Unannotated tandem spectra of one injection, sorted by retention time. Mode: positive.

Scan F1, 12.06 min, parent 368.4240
strong (>30%): 294.0539 368.4258
medium (5-30%): 185.0405 261.0753 324.3238
weak (<5%): 69.0677 121.0989 140.9024 154.0743 168.8638 173.9836 180.1800 183.0277 195.9695 217.0124 283.2593 295.0561 296.0526 310.3091 318.1645 328.1625 365.1389

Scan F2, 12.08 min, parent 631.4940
strong (>30%): 474.3129 530.3751 531.3786 586.4385 629.3714
medium (5-30%): 418.2516 475.3140 476.3175
weak (<5%): 342.2262 362.1876

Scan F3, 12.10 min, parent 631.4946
strong (>30%): 474.3132 530.3762 586.4365 587.4388 629.3743
medium (5-30%): 418.2509 475.3152 531.3784 588.4462
weak (<5%): 282.1638 324.2096 362.1888 560.5246 585.5297 629.5661

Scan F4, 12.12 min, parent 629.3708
strong (>30%): 474.3136 530.3748 586.4393 629.3716
medium (5-30%): 418.2478 475.3131
weak (<5%): 89.0608 130.1293 265.1606 324.2094 358.0715 377.2255 397.1591 468.2376 532.3862 538.3165 559.5119 588.4437 608.3902 609.3954 625.5705 627.5223

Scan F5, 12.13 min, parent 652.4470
strong (>30%): 467.2338 537.3130 538.3144 608.4164
medium (5-30%): 397.1566 609.4216
weak (<5%): 327.0814 650.4160

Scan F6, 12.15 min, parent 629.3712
strong (>30%): 474.3129 530.3732 629.3716
medium (5-30%): 418.2524 468.2370 539.3169 586.4352 587.4398
weak (<5%): 105.0693 131.0673 201.1613 307.1841 328.0810 362.1849 380.2743 397.1611 398.1532 467.2286 542.9677 609.3943 626.6415 627.5454

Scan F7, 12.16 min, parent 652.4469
strong (>30%): 467.2340 537.3129 538.3155 607.3915
medium (5-30%): 397.1566 539.3162 609.4185
weak (<5%): 321.1222 540.3248 649.6390 650.4293 650.6592

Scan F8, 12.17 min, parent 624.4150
strong (>30%): 622.0276
medium (5-30%): 397.1558 537.3126 540.0046 558.0144 607.3862
weak (<5%): 393.9686 455.9847 467.2381 475.9935 477.9888 541.0115

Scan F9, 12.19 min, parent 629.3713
strong (>30%): 629.3717
medium (5-30%): 223.0609 474.3106 530.3763 531.3786 538.3173 586.4403 609.3934
weak (<5%): 133.0841 147.0812 196.8645 255.2366 259.0594 267.2333 311.2952 324.1949 440.0503 469.2397 569.3955 618.0453 626.5549 627.4089

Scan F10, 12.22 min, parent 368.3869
strong (>30%): 185.0410 294.0520
medium (5-30%): 95.0858 102.0896 184.0332 187.0365 217.0132 262.0776 295.0555 324.3276 325.3274
weak (<5%): 60.0826 116.1071 125.0952 149.1292 151.0344 161.0360 196.1760 243.9846 264.0778 268.2652 277.1754

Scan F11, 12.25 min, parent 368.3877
strong (>30%): 185.0413 294.0522
medium (5-30%): 184.0322 186.0469 217.0147 262.0784 324.3266 325.3332
weak (<5%): 81.0676 93.0703 102.0914 109.1053 118.0645 133.0991 151.0365 160.0271 200.1983 210.1229 230.1089 236.1209 297.2854 310.3030

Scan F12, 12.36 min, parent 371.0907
strong (>30%): 185.0413 294.0536 368.4262 369.4281 371.0926
medium (5-30%): 262.0798 324.3290
weak (<5%): 83.0860 121.0661 217.0160 255.2276 326.3374

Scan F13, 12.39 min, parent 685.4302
strong (>30%): 685.4351
medium (5-30%): 341.0188 355.0777 629.3654 681.5662 683.6463
weak (<5%): 64.9739 123.1168 147.0030 169.0873 197.1537 221.0784 237.1112 267.9930 313.1750 331.1690 368.2967 429.0948 496.2708 609.3450 651.5728 681.3973

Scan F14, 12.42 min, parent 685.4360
strong (>30%): 685.4335
medium (5-30%): 105.0707 156.1442 174.1458 191.1046 210.1250 267.9981 341.0113 389.2474 496.2688 516.3490 552.3275 629.3648 660.0752 665.4764
weak (<5%): 140.8991 199.1481 283.0475 293.1365 324.8258 431.0787 604.2380

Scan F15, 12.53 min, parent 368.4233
strong (>30%): 294.0521 368.4251
medium (5-30%): 185.0409 261.0708 295.0566 324.3262
weak (<5%): 60.0784 80.9463 85.0995 103.1219 123.1170 152.0629 184.0305 203.0538 209.0471 217.0150 221.0993 230.1107 283.2643 293.0473 305.2581 310.3091

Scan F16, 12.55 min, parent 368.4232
strong (>30%): 368.4247
medium (5-30%): 185.0408 203.0528 294.0517 324.3264
weak (<5%): 80.9476 97.1025 139.0795 140.9625 154.0736 175.1524 184.0358 217.0129 229.0979 240.2674 242.9231 256.9883 262.0791 283.2664 325.3300 352.3964 365.2685

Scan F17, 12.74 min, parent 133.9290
strong (>30%): 83.9948 97.9980 108.9606 124.9635 126.9641
medium (5-30%): 69.9922 93.0008 99.9950 115.9644 117.9584 128.9613
weak (<5%): 112.9517

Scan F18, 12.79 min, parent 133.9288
strong (>30%): 78.9978 83.9951 84.9930 97.9992 108.9601 115.9623 124.9632 126.9606
medium (5-30%): 69.9918 70.9903 89.0009 92.9034 94.8986 98.9977 100.9560 117.9590 121.0452 128.9638
weak (<5%): 110.9594

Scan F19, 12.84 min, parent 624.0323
strong (>30%): 622.0290
medium (5-30%): 540.0057
weak (<5%): 393.9700 455.9884 475.9923 477.9869 558.0155 624.0336

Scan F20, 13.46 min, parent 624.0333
strong (>30%): 622.0291
medium (5-30%): 540.0050
weak (<5%): 393.9697 475.9925 477.9887 558.0128 624.0309

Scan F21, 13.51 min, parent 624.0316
strong (>30%): 622.0297
medium (5-30%): 540.0047
weak (<5%): 393.9686 475.9930 477.9889 558.0154 624.0301

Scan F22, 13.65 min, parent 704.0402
strong (>30%): 644.0082
medium (5-30%): 147.1171 184.0739 228.9482 312.1504 337.9408 352.8429 469.7358 504.7212 516.6666 527.8152 530.4366 549.5349 555.0549 574.1751 592.4506 607.9847 622.0358 682.5632

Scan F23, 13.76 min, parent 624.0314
strong (>30%): 622.0286
medium (5-30%): 540.0046
weak (<5%): 393.9700 455.9852 475.9915 477.9883 558.0146

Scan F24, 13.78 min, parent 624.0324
strong (>30%): 622.0286
medium (5-30%): 540.0058
weak (<5%): 393.9695 475.9910 477.9884 558.0153 624.0325

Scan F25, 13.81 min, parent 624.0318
strong (>30%): 622.0291
medium (5-30%): 540.0051
weak (<5%): 393.9698 455.9854 475.9928 477.9879 558.0145

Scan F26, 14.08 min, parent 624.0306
strong (>30%): 622.0292
medium (5-30%): 540.0049
weak (<5%): 393.9703 475.9930 477.9884 558.0157 624.0319

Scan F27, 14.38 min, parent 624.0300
strong (>30%): 622.0289
medium (5-30%): 477.9889 540.0057
weak (<5%): 393.9700 413.9760 455.9856 475.9935 558.0153 624.0333

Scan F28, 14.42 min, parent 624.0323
strong (>30%): 622.0288
medium (5-30%): 540.0048
weak (<5%): 393.9684 455.9851 475.9904 477.9882 558.0143 624.0307

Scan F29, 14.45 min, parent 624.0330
strong (>30%): 622.0288
medium (5-30%): 540.0051
weak (<5%): 393.9696 475.9927 477.9868 558.0155 624.0295

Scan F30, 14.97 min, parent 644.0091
strong (>30%): 644.0093
medium (5-30%): 161.9781 226.9543 311.1636 326.1973 339.0298 369.8414 424.7633 445.7640 499.0647 527.3521

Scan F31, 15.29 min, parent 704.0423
strong (>30%): 644.0115
medium (5-30%): 267.1604 411.8972 519.8341 602.0112
weak (<5%): 549.1021 585.6185 641.8477

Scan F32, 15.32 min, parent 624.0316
strong (>30%): 622.0284
medium (5-30%): 540.0040
weak (<5%): 393.9695 475.9922 477.9881 558.0154

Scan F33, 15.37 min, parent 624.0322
strong (>30%): 622.0292
medium (5-30%): 540.0056
weak (<5%): 455.9874 477.9883 558.0148

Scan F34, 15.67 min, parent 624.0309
strong (>30%): 622.0291
medium (5-30%): 540.0039
weak (<5%): 393.9702 455.9853 475.9930 477.9879 558.0159

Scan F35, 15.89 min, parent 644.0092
strong (>30%): 644.0118
medium (5-30%): 209.2107 295.1742 299.9751 309.1593 319.1844 348.8448 352.9345 393.1730 448.3545 489.6666 533.7553 602.0082

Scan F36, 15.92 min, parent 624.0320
strong (>30%): 622.0286
medium (5-30%): 540.0051
weak (<5%): 393.9723 455.9850 475.9933 477.9896 558.0155 624.0336

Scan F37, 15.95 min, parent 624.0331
strong (>30%): 622.0285
medium (5-30%): 540.0046
weak (<5%): 475.9924 477.9884 558.0143

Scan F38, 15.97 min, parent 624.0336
strong (>30%): 622.0286
medium (5-30%): 477.9875 540.0051
weak (<5%): 393.9710 455.9880 475.9938 558.0133 624.0323

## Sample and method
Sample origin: Pseudomonas aeruginosa
MS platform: impact
This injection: medium: SCFM1; time: 72 h; strain: PAO1
Project: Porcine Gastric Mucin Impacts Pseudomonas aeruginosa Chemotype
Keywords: mucin, porcine gastric mucin, artificial sputum medium, ASM
